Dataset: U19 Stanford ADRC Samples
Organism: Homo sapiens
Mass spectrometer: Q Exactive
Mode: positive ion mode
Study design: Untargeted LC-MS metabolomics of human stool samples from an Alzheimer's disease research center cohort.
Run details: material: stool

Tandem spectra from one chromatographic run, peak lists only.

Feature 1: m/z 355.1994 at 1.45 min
(54.9355 46)  (70.0656 83)  (80.0513 54)  (84.0812 55)  (90.9768 100)  (101.0597 54)  (111.0442 47)  (197.0608 47)  (198.0099 51)  (210.1241 103)  (255.1338 57)  (297.3625 58)  (313.8083 54)  (343.0003 55)  (352.8882 56)  (355.2007 1000).

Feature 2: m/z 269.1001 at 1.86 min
(51.9492 39)  (55.0547 64)  (59.0496 48)  (61.0030 38)  (70.0657 43)  (95.0490 43)  (95.0856 56)  (99.8717 48)  (101.0600 135)  (105.0699 53)  (107.0861 42)  (109.0650 43)  (121.0655 52)  (123.0806 72)  (150.0550 81)  (168.0661 80)  (223.0821 51)  (250.1071 82)  (251.1394 61)  (269.0998 1000).

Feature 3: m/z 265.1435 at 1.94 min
(69.0338 397)  (71.0494 368)  (81.0702 510)  (87.0439 399)  (97.0650 704)  (99.0442 1000)  (101.0599 703)  (105.0700 423)  (109.0650 662)  (113.0601 396)  (119.0859 716)  (120.0809 521)  (121.0651 545)  (122.0715 773)  (123.0803 414)  (133.1018 479)  (135.0806 985)  (139.0758 456)  (147.0808 702)  (159.0806 606)  (161.0962 923)  (165.9432 388)  (166.0866 676)  (175.0759 904)  (175.1124 719)  (187.1116 460)  (189.0911 469)  (189.1277 384)  (201.1277 519)  (203.1075 621)  (205.0688 476)  (221.0919 476)  (229.1216 432)  (247.1330 607)  (248.1278 542)  (265.1421 982).

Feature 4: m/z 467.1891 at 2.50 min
(51.9095 44)  (58.9363 22)  (61.0019 21)  (61.0698 21)  (70.0655 74)  (72.0810 56)  (84.0809 56)  (86.0966 45)  (101.0599 50)  (103.0326 26)  (104.1068 28)  (107.0169 30)  (120.0811 34)  (123.0444 40)  (136.0759 62)  (141.9240 27)  (144.0894 32)  (155.0705 62)  (167.0704 32)  (175.1235 41)  (178.9076 31)  (183.0656 28)  (184.8275 24)  (195.1026 26)  (199.1519 27)  (257.0328 31)  (281.1363 42)  (281.1520 36)  (302.7988 32)  (350.1712 45)  (421.1469 28)  (440.3467 27)  (448.4359 34)  (462.4365 26)  (467.1888 1000).

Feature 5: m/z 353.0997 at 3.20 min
(55.0548 107)  (59.0496 86)  (81.0337 92)  (81.0701 113)  (83.0492 92)  (86.0966 154)  (93.0701 129)  (95.0492 83)  (95.0857 159)  (99.0442 131)  (101.0597 101)  (107.0856 174)  (109.0651 181)  (109.1015 87)  (111.0807 95)  (120.0810 107)  (121.0650 93)  (123.0807 111)  (125.0965 125)  (126.0917 102)  (127.0759 92)  (137.0966 92)  (138.0915 109)  (139.1124 88)  (157.1013 106)  (163.1118 96)  (164.0711 85)  (167.0704 93)  (169.1014 98)  (196.0972 101)  (203.1430 81)  (237.1098 205)  (263.1436 108)  (307.1647 111)  (335.1849 99)  (353.0997 1000).

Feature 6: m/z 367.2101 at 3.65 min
(81.0701 37)  (85.0649 38)  (91.8920 34)  (93.0701 38)  (95.0493 40)  (95.0856 59)  (99.0441 65)  (101.0599 34)  (107.0858 56)  (109.0650 48)  (111.0808 37)  (119.0856 51)  (121.1015 47)  (123.0806 39)  (125.0600 47)  (133.1015 48)  (135.0808 45)  (145.1017 33)  (147.1172 52)  (151.0753 37)  (153.0912 33)  (159.1173 36)  (161.0964 46)  (165.0916 55)  (171.1172 36)  (180.1024 33)  (183.1026 67)  (260.1367 55)  (267.1586 46)  (277.1425 33)  (331.1899 38)  (332.2224 44)  (345.1937 30)  (349.1998 34)  (350.2322 64)  (367.2096 1000).

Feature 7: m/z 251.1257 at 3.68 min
(59.0496 20)  (67.0546 11)  (79.0545 12)  (81.0702 15)  (85.0650 22)  (95.0856 18)  (100.1123 14)  (101.0598 19)  (105.0700 12)  (107.0856 17)  (109.0650 23)  (111.0808 16)  (118.9468 11)  (120.0810 14)  (121.1016 20)  (123.0807 22)  (125.0966 13)  (133.1013 22)  (135.0808 12)  (137.0964 17)  (145.1019 14)  (146.0967 20)  (151.1118 14)  (175.1127 21)  (189.1278 12)  (191.1447 11)  (207.8815 13)  (216.1387 13)  (223.2333 11)  (229.0748 16)  (233.1530 21)  (233.1651 12)  (234.1484 11)  (235.1334 11)  (237.1992 12)  (251.1256 1000).

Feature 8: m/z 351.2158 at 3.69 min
(81.0701 78)  (85.0650 103)  (90.9767 72)  (93.0700 121)  (95.0856 94)  (97.0648 71)  (99.0442 125)  (99.0807 81)  (101.0599 117)  (105.0701 60)  (107.0858 175)  (109.0653 60)  (109.1015 85)  (119.0858 81)  (121.1014 122)  (123.0809 107)  (123.1170 105)  (125.0600 67)  (125.0965 136)  (127.0756 83)  (133.1017 76)  (135.0807 63)  (139.0761 71)  (141.1278 114)  (147.1174 86)  (149.0966 93)  (165.0909 129)  (171.1175 75)  (183.1021 113)  (189.1279 122)  (190.1232 125)  (201.0552 64)  (208.1332 72)  (209.1178 118)  (293.1754 171)  (351.2146 1000).

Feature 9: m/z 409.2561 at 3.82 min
(55.0547 68)  (67.0546 71)  (81.0702 192)  (85.0649 125)  (91.8904 83)  (91.8929 95)  (95.0491 102)  (95.0857 151)  (97.0648 109)  (99.0442 180)  (99.0807 118)  (101.0600 72)  (107.0857 177)  (109.0648 99)  (109.1015 86)  (119.0857 114)  (121.1015 211)  (123.0807 103)  (125.0963 170)  (127.0756 72)  (133.1015 132)  (135.0807 81)  (135.1169 72)  (145.1015 101)  (147.1175 71)  (149.0601 81)  (149.0964 118)  (151.1118 130)  (155.1067 86)  (159.1169 119)  (163.1117 80)  (165.0917 70)  (181.1228 89)  (293.2112 160)  (349.2332 68)  (409.2557 1000).

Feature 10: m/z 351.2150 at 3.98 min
(55.0548 46)  (67.0546 50)  (81.0700 66)  (83.0494 57)  (83.0856 41)  (89.0598 48)  (90.9768 49)  (91.0542 42)  (91.8900 41)  (91.8926 59)  (95.0856 83)  (99.0443 58)  (107.0858 56)  (109.0652 71)  (109.1013 60)  (111.0807 38)  (125.0964 99)  (131.0857 53)  (135.0808 68)  (145.1227 51)  (147.1170 46)  (149.0598 57)  (151.1114 40)  (153.0911 52)  (155.0702 81)  (162.8058 40)  (163.1121 39)  (165.0916 42)  (173.0809 78)  (209.1172 58)  (217.1069 68)  (271.2059 39)  (288.2313 48)  (298.3475 40)  (333.2039 66)  (351.2144 1000).

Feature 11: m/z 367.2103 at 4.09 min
(60.0450 59)  (61.9085 52)  (69.0703 51)  (79.0544 79)  (89.1262 49)  (90.9768 146)  (95.0855 118)  (99.0441 84)  (101.0599 97)  (107.0856 56)  (109.0651 80)  (109.1012 82)  (111.0805 90)  (121.1013 81)  (123.0809 123)  (125.0599 73)  (175.1121 103)  (207.8224 64)  (222.0590 57)  (305.2091 74)  (312.2529 85)  (333.2073 68)  (349.2000 93)  (367.2097 1000).

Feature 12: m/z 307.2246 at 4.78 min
(57.0705 69)  (59.0046 55)  (69.0342 70)  (81.0165 69)  (81.0701 113)  (90.0751 61)  (107.0860 99)  (110.9478 70)  (119.0862 78)  (119.1347 64)  (120.0078 69)  (126.1282 99)  (134.0971 90)  (150.0848 63)  (152.8786 64)  (188.9969 71)  (227.1651 84)  (237.0489 89)  (260.1638 72)  (271.1317 74)  (291.1961 79)  (307.2252 1000).

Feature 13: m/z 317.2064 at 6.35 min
(57.9708 52)  (70.9895 59)  (72.9621 59)  (81.0701 101)  (90.9768 168)  (93.0700 62)  (95.0856 141)  (99.0440 113)  (101.0598 77)  (107.0858 84)  (109.1016 65)  (123.1171 88)  (167.8027 60)  (187.8538 67)  (309.8633 69)  (317.2067 1000).

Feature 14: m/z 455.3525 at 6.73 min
(55.9492 35)  (57.0704 67)  (63.0041 34)  (70.0655 45)  (78.1009 41)  (81.0701 62)  (91.8910 69)  (93.0699 51)  (97.9613 44)  (109.1015 65)  (121.1011 41)  (123.1169 53)  (165.0909 58)  (167.0862 44)  (184.8890 125)  (185.0958 43)  (193.0333 38)  (193.9091 41)  (246.1079 45)  (382.2114 52)  (403.2827 53)  (437.3419 92)  (455.3521 1000).

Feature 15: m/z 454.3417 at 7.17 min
(56.9245 53)  (57.0704 59)  (59.0635 56)  (62.9822 76)  (89.0599 86)  (104.1380 60)  (172.0502 121)  (210.7701 72)  (239.1493 71)  (249.2215 83)  (305.2818 111)  (359.2482 73)  (452.0186 67)  (454.3422 1000).
